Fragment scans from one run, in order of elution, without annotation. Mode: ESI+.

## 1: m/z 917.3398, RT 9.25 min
      m/z Abundance
===================
 914.5305       100
 467.5478        89
 473.2639        77
 158.9602        75
 466.5301        73
 901.4886        66
 849.4896        63
 915.5308        63
 643.2795        60
 781.9443        60
 913.5406        60
 379.2798        56
 645.3527        52
 881.5029        52

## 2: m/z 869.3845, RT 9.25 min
      m/z Abundance
===================
 867.5604       100
 866.5513        73
 443.2740        64
 429.3000        52
 425.2644        37
 257.2236        35
 274.2237        34
 409.2758        34
 411.2899        32
 426.2778        30
 379.2595        29
 407.2540        29
 381.2749        26
 427.2753        23

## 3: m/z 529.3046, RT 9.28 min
      m/z Abundance
===================
 453.0944       100
 477.2756        92
 476.7411        89
 527.3136        89
 445.2244        87
 457.3355        86
 155.0979        84
 427.1574        84
 459.2354        81
 508.2930        76
 514.2093        70
 327.9509        65
 292.1240        60
 455.2741        57

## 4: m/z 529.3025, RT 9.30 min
      m/z Abundance
===================
 110.1067       100
 445.2126        94
 526.8422        93
 477.7661        88
 487.2726        85
 405.2060        81
 273.2147        78
 331.0999        74
 185.8931        72
 470.2241        72
 525.8470        72
 526.3399        68
 209.0665        66
 303.1873        66

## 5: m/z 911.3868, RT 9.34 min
      m/z Abundance
===================
 909.5395       100
 908.5295        90
 226.9483        68
 907.5280        68
 874.5269        65
 273.2185        60
 891.5345        48
 876.5873        43
 485.2985        41
 893.5370        40
 849.5443        35
 409.2633        34
 425.2663        33
 499.9113        33

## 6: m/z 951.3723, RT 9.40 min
      m/z Abundance
===================
 949.5377       100
 909.4821        57
 158.9649        49
 947.5456        43
 494.5572        41
 906.5207        40
 930.5757        39
 495.5609        37
 573.2991        37
 898.5622        34
 932.6026        33
 907.5579        32
 297.2163        31
 268.9591        31

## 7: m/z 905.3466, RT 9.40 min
      m/z Abundance
===================
 903.5474       100
 437.2722        76
 631.2858        71
 224.0552        65
 861.5142        63
 549.2167        62
 883.6060        62
 145.0992        61
 835.5719        55
 902.5472        55
 814.5286        54
 629.2527        52
 806.3740        50
 184.1232        48

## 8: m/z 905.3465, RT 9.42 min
      m/z Abundance
===================
 631.2817       100
 903.5411        94
 481.2888        88
 861.5236        87
 902.5301        75
 273.2205        70
 451.2520        64
 297.2123        59
 436.2589        59
 496.2697        58
 447.2529        55
 618.3194        55
 187.1504        50
 381.2852        49

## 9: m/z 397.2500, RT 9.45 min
      m/z Abundance
===================
 395.2867       100
 274.0611        95
 231.0776        87
 296.2981        80
 331.1367        80
 201.0350        78
 337.1454        75
 395.2132        67
 303.9020        65
 358.2697        65

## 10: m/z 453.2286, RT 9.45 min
      m/z Abundance
===================
 416.2652       100
 280.1324        68
 179.0931        67
 377.2712        65
 426.2806        64
 417.2592        63
 136.1111        61
 389.2375        59
 217.1005        58
 451.2296        56
 161.1275        53
 299.2166        51
 307.1644        51
 315.1599        51

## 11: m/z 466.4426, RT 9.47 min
      m/z Abundance
===================
 243.2108       100
 463.1660       100
 283.0882        97
 464.1642        89
 341.9846        74
 242.2109        71
 425.1350        71
 463.6649        71
 463.1422        67
 340.8192        66
 331.0832        63
 463.1099        62
 167.8952        60
 425.0161        60

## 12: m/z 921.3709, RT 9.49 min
      m/z Abundance
===================
 889.0013       100
 918.9960        58
 885.9983        44
 890.0045        44
 466.2552        34
 891.0103        29
 845.0359        27
 891.9966        24
 877.0314        24
 419.0085        23
 273.0649        22
 900.0204        21
 336.9698        21
 149.0133        20

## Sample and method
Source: Cyanobacteria
MS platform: maXis
Preparation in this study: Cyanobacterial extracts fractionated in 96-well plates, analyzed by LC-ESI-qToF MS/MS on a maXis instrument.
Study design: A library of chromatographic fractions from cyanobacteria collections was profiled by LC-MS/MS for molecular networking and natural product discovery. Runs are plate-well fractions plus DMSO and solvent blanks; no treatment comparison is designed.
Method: LC-ESI-qToF MS/MS, maXis
Dataset: Cyanobacteria
MassIVE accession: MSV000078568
